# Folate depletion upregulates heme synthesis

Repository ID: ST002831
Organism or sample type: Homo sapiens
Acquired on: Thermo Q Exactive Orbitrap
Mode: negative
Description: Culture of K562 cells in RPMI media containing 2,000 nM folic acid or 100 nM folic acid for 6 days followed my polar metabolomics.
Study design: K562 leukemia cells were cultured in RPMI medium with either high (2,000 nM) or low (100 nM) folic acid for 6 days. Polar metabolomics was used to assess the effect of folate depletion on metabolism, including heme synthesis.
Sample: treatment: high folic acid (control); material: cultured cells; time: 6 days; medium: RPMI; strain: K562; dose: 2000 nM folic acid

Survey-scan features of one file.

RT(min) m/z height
2.00 303.072 7.1e5
2.00 287.077 6.6e5
2.00 330.083 4.5e5
2.00 255.051 3.9e5
2.00 155.022 3.7e5
2.00 266.989 2.8e5
2.00 341.052 2.8e5
2.00 338.052 2.5e5
2.00 192.049 2.3e5
2.00 388.089 2.1e5
2.00 326.088 2.0e5
2.00 303.062 1.8e5
2.00 411.104 1.8e5
2.00 170.009 1.8e5
2.00 125.035 1.6e5
2.00 504.099 1.6e5
2.00 322.057 1.4e5
2.00 381.094 1.4e5
2.00 267.014 1.3e5
2.00 335.052 1.2e5
2.00 456.078 1.2e5
2.00 409.089 1.1e5
2.00 348.093 1.1e5
2.00 273.081 1.1e5
2.00 339.036 1.1e5
2.00 402.068 1.0e5
2.00 395.073 9.4e4
2.02 328.067 5.5e5
2.02 373.078 2.0e5
2.02 325.057 1.3e5
2.03 225.004 4.5e5
2.03 325.068 4.1e5
2.03 281.041 3.8e5
2.03 312.072 3.8e5
2.03 315.072 2.7e5
2.03 278.030 2.4e5
2.03 213.981 2.2e5
2.03 324.036 2.0e5
2.03 384.057 2.0e5
2.03 342.047 1.9e5
